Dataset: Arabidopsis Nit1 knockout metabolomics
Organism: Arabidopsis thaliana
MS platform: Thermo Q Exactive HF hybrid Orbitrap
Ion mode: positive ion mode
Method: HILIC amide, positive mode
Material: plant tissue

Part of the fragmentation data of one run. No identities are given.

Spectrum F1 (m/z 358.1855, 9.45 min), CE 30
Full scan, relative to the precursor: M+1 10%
• (86.0965, 3)
• (124.9999, 1)
• (175.1192, 7)
• (184.0735, 100)
• (358.1858, 2)

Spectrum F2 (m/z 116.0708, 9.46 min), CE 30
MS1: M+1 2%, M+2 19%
• (70.0653, 100)
• (116.0708, 26)

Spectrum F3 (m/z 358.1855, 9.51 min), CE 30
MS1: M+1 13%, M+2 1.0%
• (86.0965, 3)
• (125.0000, 1)
• (175.1191, 8)
• (184.0735, 100)
• (358.1852, 2)

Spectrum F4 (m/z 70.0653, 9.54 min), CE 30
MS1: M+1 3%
• (68.0496, 2)
• (70.0653, 100)

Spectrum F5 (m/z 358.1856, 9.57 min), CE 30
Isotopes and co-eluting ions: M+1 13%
• (86.0965, 3)
• (125.0000, 1)
• (175.1192, 7)
• (184.0736, 100)
• (358.1853, 3)

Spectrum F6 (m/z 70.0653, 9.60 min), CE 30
• (68.0496, 2)
• (70.0653, 100)

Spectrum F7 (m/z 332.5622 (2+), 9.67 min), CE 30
• (97.0286, 13)
• (106.0288, 3)
• (123.0555, 100)
• (124.0592, 3)
• (136.0620, 71)
• (137.0670, 2)
• (232.0832, 5)
• (348.0710, 6)
• (428.0372, 15)
• (429.0386, 1)

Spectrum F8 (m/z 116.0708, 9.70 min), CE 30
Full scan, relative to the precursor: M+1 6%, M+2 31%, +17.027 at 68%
• (70.0653, 100)
• (116.0708, 26)

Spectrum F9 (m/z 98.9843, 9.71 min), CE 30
• (98.9843, 100)
• (99.0439, 1)
• (99.0556, 1)

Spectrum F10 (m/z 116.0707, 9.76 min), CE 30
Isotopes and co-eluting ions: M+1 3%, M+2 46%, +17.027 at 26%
• (70.0653, 100)
• (116.0707, 27)

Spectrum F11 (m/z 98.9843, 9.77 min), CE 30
• (98.9843, 100)
• (99.0553, 2)

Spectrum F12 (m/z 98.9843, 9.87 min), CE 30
• (82.0287, 1)
• (98.9843, 100)

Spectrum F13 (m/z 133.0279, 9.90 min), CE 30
• (55.9890, 11)
• (70.8829, 11)
• (74.0237, 100)
• (87.0554, 57)

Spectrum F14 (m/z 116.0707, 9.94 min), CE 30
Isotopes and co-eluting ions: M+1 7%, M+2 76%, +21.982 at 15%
• (70.0653, 100)
• (116.0707, 26)

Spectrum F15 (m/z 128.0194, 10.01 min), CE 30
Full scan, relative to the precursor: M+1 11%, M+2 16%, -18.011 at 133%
• (82.0652, 100)
• (117.9745, 56)

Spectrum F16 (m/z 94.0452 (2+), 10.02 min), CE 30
• (62.0240, 4)
• (62.6266, 2)
• (62.6961, 2)
• (71.0292, 100)
• (71.5300, 11)
• (80.0344, 21)
• (80.5352, 2)
• (87.3274, 2)

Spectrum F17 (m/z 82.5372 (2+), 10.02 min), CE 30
• (50.5163, 2)
• (52.9835, 1)
• (59.5214, 3)
• (62.0240, 6)
• (71.0292, 100)
• (71.5299, 11)
• (80.0345, 27)
• (80.5349, 2)
• (100.0246, 8)
• (118.0356, 1)

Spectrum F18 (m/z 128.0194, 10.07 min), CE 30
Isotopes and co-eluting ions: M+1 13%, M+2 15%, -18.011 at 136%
• (95.0914, 80)
• (95.1722, 77)
• (101.8125, 100)

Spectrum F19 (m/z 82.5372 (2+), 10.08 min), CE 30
• (55.0547, 4)
• (56.0499, 3)
• (62.0243, 2)
• (71.0292, 100)
• (71.5297, 17)
• (72.4010, 2)
• (80.0346, 31)
• (100.0242, 8)
• (113.4371, 2)
• (118.0350, 3)

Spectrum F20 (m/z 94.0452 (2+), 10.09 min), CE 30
• (62.0243, 11)
• (71.0292, 100)
• (71.5298, 12)
• (73.4549, 8)
• (80.0342, 13)
• (92.2390, 8)

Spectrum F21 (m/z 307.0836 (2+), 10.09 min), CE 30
• (76.0394, 24)
• (84.0445, 95)
• (130.0500, 100)
• (177.0330, 27)
• (179.0486, 15)
• (231.0436, 34)
• (235.0207, 17)
• (243.0435, 11)
• (257.0769, 10)
• (355.0744, 26)

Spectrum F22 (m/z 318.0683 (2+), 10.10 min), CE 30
• (76.0394, 34)
• (84.0445, 100)
• (130.0500, 77)
• (190.0977, 47)
• (238.1190, 40)
• (253.5471, 30)
• (286.5521, 56)
• (318.0682, 59)
• (346.0564, 28)
• (506.0865, 28)

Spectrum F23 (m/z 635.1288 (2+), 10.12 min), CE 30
• (231.0437, 18)
• (288.0650, 12)
• (346.0556, 12)
• (348.0715, 13)
• (362.0365, 9)
• (380.0435, 17)
• (506.0889, 21)
• (560.0975, 10)
• (617.1168, 9)
• (635.1300, 100)

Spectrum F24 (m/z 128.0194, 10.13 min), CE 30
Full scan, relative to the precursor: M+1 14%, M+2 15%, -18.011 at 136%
• (51.3712, 47)
• (54.5693, 44)
• (61.4506, 48)
• (82.0654, 100)

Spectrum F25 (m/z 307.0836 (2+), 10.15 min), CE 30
• (76.0395, 23)
• (84.0446, 96)
• (130.0501, 100)
• (177.0331, 25)
• (179.0488, 16)
• (231.0438, 33)
• (235.0213, 15)
• (243.0436, 13)
• (257.0774, 11)
• (355.0746, 29)

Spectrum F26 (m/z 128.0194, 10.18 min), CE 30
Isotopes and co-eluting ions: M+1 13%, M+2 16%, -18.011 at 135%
• (82.0653, 100)

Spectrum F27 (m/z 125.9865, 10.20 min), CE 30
• (84.9599, 100)
• (102.9702, 24)
• (116.8519, 5)

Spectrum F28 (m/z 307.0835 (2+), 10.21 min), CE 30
• (76.0393, 29)
• (84.0445, 96)
• (130.0500, 100)
• (177.0321, 26)
• (179.0481, 16)
• (218.6793, 7)
• (231.0438, 36)
• (235.0207, 19)
• (243.0437, 6)
• (355.0742, 27)

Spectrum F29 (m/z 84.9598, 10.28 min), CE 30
• (56.9652, 76)
• (71.9521, 12)
• (84.9598, 100)

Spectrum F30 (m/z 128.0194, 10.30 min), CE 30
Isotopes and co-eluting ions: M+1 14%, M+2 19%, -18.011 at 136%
• (82.0651, 100)

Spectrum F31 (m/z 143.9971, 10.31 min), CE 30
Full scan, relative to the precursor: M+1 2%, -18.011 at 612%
• (84.9595, 100)

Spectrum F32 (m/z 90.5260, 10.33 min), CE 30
• (70.0653, 21)
• (72.0808, 100)
• (72.9793, 23)

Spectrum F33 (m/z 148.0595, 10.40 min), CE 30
• (61.9094, 38)
• (72.0809, 45)
• (73.0843, 100)
• (84.0447, 93)
• (102.0549, 45)

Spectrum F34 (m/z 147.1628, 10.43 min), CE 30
• (72.0810, 95)
• (73.0842, 100)
• (75.0918, 4)
• (95.1306, 4)
• (112.1120, 4)
• (113.1156, 47)
• (130.1424, 16)

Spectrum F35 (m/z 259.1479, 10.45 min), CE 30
• (55.0210, 80)
• (57.1512, 87)
• (59.1092, 87)
• (72.7318, 90)
• (74.2176, 88)
• (87.4790, 88)
• (124.9984, 96)
• (157.3967, 93)
• (199.3851, 100)

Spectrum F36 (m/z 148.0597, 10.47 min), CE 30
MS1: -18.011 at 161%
• (73.0841, 47)
• (84.0443, 100)
• (102.0545, 25)

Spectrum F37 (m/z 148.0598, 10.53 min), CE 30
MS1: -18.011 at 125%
• (73.0845, 30)
• (84.0447, 100)
• (102.0554, 25)
• (130.0499, 21)

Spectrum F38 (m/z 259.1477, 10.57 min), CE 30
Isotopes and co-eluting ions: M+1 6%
• (54.4897, 79)
• (70.4737, 87)
• (76.5273, 91)
• (96.8437, 88)
• (105.1104, 100)
• (129.7202, 94)
• (202.5802, 81)
• (240.3340, 83)
• (249.5352, 83)

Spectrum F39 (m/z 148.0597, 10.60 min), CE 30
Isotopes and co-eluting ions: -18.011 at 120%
• (74.0878, 19)
• (78.0920, 22)
• (84.0446, 100)
• (130.0507, 23)
• (148.0599, 22)

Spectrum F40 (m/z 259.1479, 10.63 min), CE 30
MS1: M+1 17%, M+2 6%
• (59.0495, 55)
• (105.1107, 58)
• (188.9354, 54)
• (217.8510, 100)

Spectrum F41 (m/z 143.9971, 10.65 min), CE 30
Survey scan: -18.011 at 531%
• (56.7212, 54)
• (66.2886, 72)
• (88.0755, 100)
• (114.2263, 66)
• (115.7311, 58)

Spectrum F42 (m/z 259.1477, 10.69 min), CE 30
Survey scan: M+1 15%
• (53.1080, 100)
• (80.8567, 81)
• (108.5283, 78)
• (133.9652, 91)

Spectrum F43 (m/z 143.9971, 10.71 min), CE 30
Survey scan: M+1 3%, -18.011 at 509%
• (60.9949, 91)
• (63.6508, 100)
• (92.3081, 91)
• (98.0596, 91)
• (100.4739, 94)

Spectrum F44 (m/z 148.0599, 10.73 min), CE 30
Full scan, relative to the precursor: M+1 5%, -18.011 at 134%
• (84.0446, 100)
• (102.0550, 28)
• (130.0514, 17)
• (148.0593, 26)

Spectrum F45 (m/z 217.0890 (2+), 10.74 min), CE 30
• (57.0704, 12)
• (58.0736, 9)
• (95.0493, 20)
• (96.0526, 19)
• (106.0484, 10)
• (142.9963, 66)
• (143.9995, 100)
• (160.0225, 50)
• (161.0259, 77)
• (217.0880, 19)

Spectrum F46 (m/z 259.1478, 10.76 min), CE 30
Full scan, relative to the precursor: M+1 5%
• (53.0167, 27)
• (56.2553, 25)
• (168.5479, 25)
• (217.8634, 100)
• (221.4735, 22)
• (226.6483, 22)

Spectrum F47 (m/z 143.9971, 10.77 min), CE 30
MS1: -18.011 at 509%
• (61.4782, 75)
• (79.6580, 100)
• (84.1026, 87)
• (91.0847, 87)
• (108.6025, 77)
• (125.9594, 89)

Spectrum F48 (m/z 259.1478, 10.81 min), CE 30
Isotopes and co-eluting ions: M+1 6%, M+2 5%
• (54.4061, 64)
• (63.6441, 55)
• (74.8615, 59)
• (106.0580, 61)
• (170.3232, 67)
• (207.1923, 67)
• (220.4490, 100)

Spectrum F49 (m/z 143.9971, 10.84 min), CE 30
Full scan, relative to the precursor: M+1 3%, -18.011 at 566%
• (61.2165, 51)
• (72.3825, 56)
• (80.9819, 64)
• (88.0754, 77)
• (88.1603, 54)
• (98.0602, 100)
• (104.2112, 60)

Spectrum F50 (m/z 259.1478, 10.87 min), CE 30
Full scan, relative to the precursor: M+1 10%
• (56.8210, 50)
• (58.5199, 51)
• (65.2364, 49)
• (67.4401, 54)
• (220.4518, 100)

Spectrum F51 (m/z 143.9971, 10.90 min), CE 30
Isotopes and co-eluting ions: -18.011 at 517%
• (51.3568, 98)
• (63.4678, 96)
• (129.8771, 99)
• (131.9161, 100)

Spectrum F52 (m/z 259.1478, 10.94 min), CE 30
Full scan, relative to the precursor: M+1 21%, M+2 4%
• (57.2218, 51)
• (59.8374, 69)
• (66.0243, 55)
• (71.0683, 52)
• (87.2639, 56)
• (104.1071, 92)
• (152.5796, 55)
• (220.4388, 100)

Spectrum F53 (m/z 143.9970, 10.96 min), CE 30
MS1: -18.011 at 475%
• (54.0972, 68)
• (60.5174, 78)
• (62.1264, 84)
• (74.7068, 77)
• (113.6428, 100)
• (134.8282, 75)

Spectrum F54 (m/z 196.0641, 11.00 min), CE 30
• (81.0698, 24)
• (84.0445, 35)
• (95.0854, 29)
• (196.0645, 100)

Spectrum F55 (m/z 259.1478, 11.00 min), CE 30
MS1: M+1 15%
• (60.2219, 63)
• (75.7062, 57)
• (105.1111, 100)
• (153.4315, 74)
• (154.9692, 81)
• (166.3138, 68)

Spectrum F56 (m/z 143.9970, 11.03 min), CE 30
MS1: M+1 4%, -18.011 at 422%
• (108.1878, 95)
• (118.2614, 100)

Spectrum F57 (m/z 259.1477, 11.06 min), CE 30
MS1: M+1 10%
• (63.1700, 83)
• (100.6665, 78)
• (104.0795, 73)
• (104.4589, 78)
• (221.1366, 100)

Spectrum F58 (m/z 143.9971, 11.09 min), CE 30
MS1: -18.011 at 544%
• (77.7326, 68)
• (98.0596, 100)
• (122.5798, 68)
• (134.1622, 69)

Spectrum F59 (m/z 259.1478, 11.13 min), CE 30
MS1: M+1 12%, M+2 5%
• (53.0177, 22)
• (65.0525, 25)
• (78.9298, 22)
• (121.6453, 22)
• (217.6198, 100)

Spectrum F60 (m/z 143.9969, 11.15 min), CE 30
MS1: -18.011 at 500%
• (54.3894, 100)
• (104.5850, 83)
• (119.5116, 90)

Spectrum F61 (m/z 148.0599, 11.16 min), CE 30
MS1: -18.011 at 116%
• (84.0443, 100)
• (100.9272, 17)
• (102.0550, 16)
• (130.0499, 19)
• (148.0600, 18)

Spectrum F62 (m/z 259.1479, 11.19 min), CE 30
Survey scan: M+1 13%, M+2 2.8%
• (154.9690, 86)
• (217.8524, 100)
• (217.8771, 93)
• (254.9058, 59)

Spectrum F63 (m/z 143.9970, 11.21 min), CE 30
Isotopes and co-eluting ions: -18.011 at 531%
• (81.2061, 100)

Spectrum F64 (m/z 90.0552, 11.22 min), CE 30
• (72.0810, 100)
• (90.0553, 11)

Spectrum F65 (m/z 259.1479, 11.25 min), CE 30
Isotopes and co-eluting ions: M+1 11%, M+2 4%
• (57.0520, 21)
• (104.1066, 24)
• (154.9694, 32)
• (217.8624, 100)

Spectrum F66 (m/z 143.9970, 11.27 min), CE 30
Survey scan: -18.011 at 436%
• (52.9886, 76)
• (59.6394, 77)
• (64.1227, 86)
• (88.0756, 90)
• (89.5660, 100)
• (98.0599, 93)

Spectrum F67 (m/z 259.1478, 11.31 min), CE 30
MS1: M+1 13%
• (69.2194, 45)
• (87.8944, 51)
• (145.2513, 43)
• (153.6599, 46)
• (154.9698, 100)
• (220.0129, 93)

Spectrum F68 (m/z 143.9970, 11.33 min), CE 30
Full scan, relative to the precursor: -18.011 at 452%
• (60.0754, 89)
• (101.0875, 88)
• (131.2504, 100)

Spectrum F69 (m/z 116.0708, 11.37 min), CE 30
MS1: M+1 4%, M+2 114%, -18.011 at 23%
• (70.0653, 100)
• (116.0707, 22)

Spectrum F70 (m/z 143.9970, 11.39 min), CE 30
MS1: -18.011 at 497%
• (57.2763, 90)
• (60.4366, 84)
• (66.8367, 88)
• (68.2158, 89)
• (116.3148, 91)
• (132.0075, 100)

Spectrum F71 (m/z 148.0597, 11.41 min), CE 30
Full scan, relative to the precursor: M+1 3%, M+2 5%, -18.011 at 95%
• (72.5262, 25)
• (84.0444, 100)
• (130.0497, 35)
• (148.0592, 28)

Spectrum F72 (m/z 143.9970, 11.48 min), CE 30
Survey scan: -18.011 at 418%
• (58.5160, 66)
• (59.8761, 100)
• (79.5064, 71)
• (100.8834, 72)

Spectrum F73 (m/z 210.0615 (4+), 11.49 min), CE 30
• (70.2794, 5)
• (95.0492, 27)
• (105.0447, 7)
• (129.0181, 25)
• (141.0008, 100)
• (147.0292, 23)
• (157.0132, 9)
• (175.0236, 7)
• (210.0585, 70)
• (468.6436, 5)

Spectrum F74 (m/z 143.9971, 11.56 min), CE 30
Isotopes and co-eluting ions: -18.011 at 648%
• (96.8030, 100)
• (97.5251, 85)
• (116.7298, 81)

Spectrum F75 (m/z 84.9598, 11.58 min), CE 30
• (56.9652, 78)
• (68.0243, 2)
• (71.9521, 16)
• (84.9598, 100)

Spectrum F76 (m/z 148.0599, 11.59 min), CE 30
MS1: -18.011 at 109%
• (84.0446, 100)
• (124.9905, 24)
• (128.9783, 26)
• (141.8930, 20)
• (148.0607, 31)

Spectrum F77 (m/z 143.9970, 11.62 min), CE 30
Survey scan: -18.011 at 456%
• (63.0221, 62)
• (73.0320, 100)
• (88.0758, 89)
• (102.8596, 73)

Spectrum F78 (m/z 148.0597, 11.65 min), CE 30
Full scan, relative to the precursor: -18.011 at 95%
• (69.0585, 22)
• (84.0446, 100)
• (102.0560, 23)
• (130.0485, 24)
• (148.0602, 38)

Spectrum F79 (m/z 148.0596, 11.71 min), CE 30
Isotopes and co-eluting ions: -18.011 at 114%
• (84.0444, 100)
• (102.0546, 19)
• (130.0504, 19)
• (148.0587, 18)

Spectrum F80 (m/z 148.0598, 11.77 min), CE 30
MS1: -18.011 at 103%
• (55.0545, 22)
• (84.0444, 100)
• (100.0025, 24)
• (102.0546, 21)
• (148.0596, 31)

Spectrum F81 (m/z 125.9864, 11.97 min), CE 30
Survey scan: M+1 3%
• (55.8466, 3)
• (61.6904, 4)
• (63.7286, 3)
• (72.6753, 4)
• (84.9599, 100)
• (102.9706, 20)

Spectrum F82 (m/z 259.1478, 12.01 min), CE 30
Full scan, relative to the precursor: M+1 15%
• (54.5147, 10)
• (58.3156, 10)
• (66.3828, 10)
• (72.1495, 11)
• (124.4316, 11)
• (126.8757, 10)
• (154.9688, 100)

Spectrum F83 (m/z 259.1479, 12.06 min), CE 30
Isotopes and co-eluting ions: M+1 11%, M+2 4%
• (62.9820, 12)
• (85.8912, 10)
• (154.9698, 100)
• (220.2646, 17)

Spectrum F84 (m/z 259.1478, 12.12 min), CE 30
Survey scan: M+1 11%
• (154.9692, 100)
• (217.8117, 30)
• (248.2743, 10)

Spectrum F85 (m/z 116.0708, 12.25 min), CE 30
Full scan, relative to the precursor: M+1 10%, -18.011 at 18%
• (70.0653, 100)
• (116.0706, 27)

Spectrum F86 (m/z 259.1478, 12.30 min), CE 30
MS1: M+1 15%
• (62.9819, 8)
• (122.1150, 7)
• (154.9695, 100)
• (217.8514, 17)

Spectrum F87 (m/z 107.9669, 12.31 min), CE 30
• (60.2967, 100)

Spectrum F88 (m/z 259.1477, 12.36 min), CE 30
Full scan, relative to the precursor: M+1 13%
• (50.8095, 5)
• (51.3605, 5)
• (52.4977, 5)
• (58.1272, 5)
• (70.8199, 6)
• (71.5171, 6)
• (73.0888, 5)
• (91.3015, 5)
• (154.9696, 100)
• (219.1026, 11)

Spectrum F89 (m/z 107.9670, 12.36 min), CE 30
• (58.2572, 75)
• (103.4165, 100)

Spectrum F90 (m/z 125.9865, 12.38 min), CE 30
• (75.9549, 5)
• (84.9599, 100)
• (102.9704, 21)

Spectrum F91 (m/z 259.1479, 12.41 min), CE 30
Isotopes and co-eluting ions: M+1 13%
• (62.9818, 10)
• (67.6740, 4)
• (84.1139, 6)
• (154.9694, 100)
• (174.6909, 5)
• (218.4317, 21)

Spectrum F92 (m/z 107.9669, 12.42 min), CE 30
• (57.1415, 84)
• (80.0491, 100)
• (80.5805, 85)

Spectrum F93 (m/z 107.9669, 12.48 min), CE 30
• (58.2824, 100)
• (64.4070, 83)
• (68.8885, 86)

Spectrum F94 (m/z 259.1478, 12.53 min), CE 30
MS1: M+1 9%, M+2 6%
• (62.9822, 7)
• (154.9693, 100)
• (219.9867, 6)
• (243.2914, 5)

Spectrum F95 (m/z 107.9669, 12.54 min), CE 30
• (54.9213, 94)
• (67.2408, 96)
• (76.2980, 100)
• (99.9145, 93)
• (103.3297, 97)

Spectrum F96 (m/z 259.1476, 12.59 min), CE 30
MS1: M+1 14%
• (62.9820, 10)
• (85.9537, 4)
• (105.8590, 4)
• (154.9694, 100)

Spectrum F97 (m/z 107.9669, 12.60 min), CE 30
• (72.1076, 66)
• (76.1351, 56)
• (80.0498, 100)
• (86.9558, 66)

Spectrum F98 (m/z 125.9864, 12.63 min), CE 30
• (55.4907, 8)
• (59.2205, 10)
• (70.3717, 9)
• (84.9599, 100)
• (90.1047, 8)

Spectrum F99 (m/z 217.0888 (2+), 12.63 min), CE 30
• (57.0702, 15)
• (58.0735, 10)
• (95.0494, 23)
• (96.0525, 27)
• (105.0450, 6)
• (142.9962, 66)
• (143.9994, 100)
• (160.0223, 52)
• (161.0257, 65)
• (217.0889, 13)

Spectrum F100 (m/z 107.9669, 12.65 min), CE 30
• (60.9657, 97)
• (82.8505, 100)

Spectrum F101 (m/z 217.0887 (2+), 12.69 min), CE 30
• (57.0702, 16)
• (95.0491, 17)
• (96.0525, 30)
• (105.0446, 6)
• (106.0483, 7)
• (142.9960, 82)
• (143.9994, 100)
• (160.0222, 50)
• (161.0259, 89)
• (217.0894, 15)

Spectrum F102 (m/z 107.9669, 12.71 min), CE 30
• (84.7441, 88)
• (95.3309, 93)
• (102.5912, 100)

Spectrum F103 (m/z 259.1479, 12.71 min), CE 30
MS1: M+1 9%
• (62.9821, 8)
• (66.1554, 4)
• (83.5937, 4)
• (89.7425, 4)
• (120.9825, 4)
• (151.6292, 4)
• (154.9693, 100)
• (220.3663, 4)

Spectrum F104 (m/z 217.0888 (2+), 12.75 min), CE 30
• (57.0703, 11)
• (58.0735, 5)
• (95.0492, 14)
• (96.0526, 26)
• (106.0482, 13)
• (142.9960, 72)
• (143.9995, 100)
• (160.0223, 51)
• (161.0259, 73)
• (217.0878, 19)

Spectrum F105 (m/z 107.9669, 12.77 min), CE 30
• (70.3409, 100)
• (73.5923, 92)
• (87.3108, 97)
• (90.1194, 94)

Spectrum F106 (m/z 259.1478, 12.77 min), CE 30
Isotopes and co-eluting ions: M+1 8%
• (62.9821, 7)
• (154.9693, 100)
• (165.1531, 4)
• (216.7748, 18)

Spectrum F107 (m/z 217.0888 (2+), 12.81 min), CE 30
• (54.0423, 5)
• (57.0704, 6)
• (95.0493, 17)
• (96.0524, 26)
• (106.0482, 12)
• (142.9962, 80)
• (143.9993, 100)
• (160.0225, 52)
• (161.0260, 81)
• (217.0893, 15)

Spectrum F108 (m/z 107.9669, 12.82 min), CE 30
• (80.8559, 100)

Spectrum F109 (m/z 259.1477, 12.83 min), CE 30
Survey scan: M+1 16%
• (52.5395, 4)
• (62.9821, 9)
• (95.5994, 4)
• (154.9692, 100)
• (172.0558, 5)

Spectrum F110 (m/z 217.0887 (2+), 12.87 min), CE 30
• (57.0702, 13)
• (58.0734, 6)
• (95.0491, 17)
• (96.0528, 34)
• (106.0479, 12)
• (142.9960, 74)
• (143.9993, 100)
• (160.0222, 50)
• (161.0259, 87)
• (217.0891, 15)

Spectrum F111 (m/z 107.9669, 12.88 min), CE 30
• (57.0492, 100)
• (102.6317, 98)

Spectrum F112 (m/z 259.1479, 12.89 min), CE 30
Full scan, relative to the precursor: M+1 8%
• (62.9819, 5)
• (154.9692, 100)
• (206.0283, 5)
• (216.7655, 17)

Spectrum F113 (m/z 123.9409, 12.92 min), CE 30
• (89.9574, 87)
• (96.0447, 100)

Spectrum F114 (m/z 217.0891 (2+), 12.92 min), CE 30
• (53.0390, 11)
• (57.0702, 12)
• (95.0493, 19)
• (96.0527, 26)
• (106.0479, 10)
• (142.9960, 73)
• (143.9993, 100)
• (160.0224, 52)
• (161.0261, 81)
• (217.0879, 18)

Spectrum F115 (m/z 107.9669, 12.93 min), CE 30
• (87.1452, 87)
• (87.1513, 100)

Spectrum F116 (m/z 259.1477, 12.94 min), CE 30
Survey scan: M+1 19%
• (52.9634, 5)
• (105.1107, 5)
• (154.9693, 100)
• (243.9432, 5)

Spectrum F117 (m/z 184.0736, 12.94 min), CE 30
• (184.0737, 100)
• (184.1693, 4)
• (218.0929, 10)
• (277.0273, 2)
• (344.5963, 2)
• (614.5992, 3)
• (626.3822, 2)

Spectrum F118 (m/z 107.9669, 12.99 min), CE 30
• (77.5593, 100)
• (78.0562, 94)
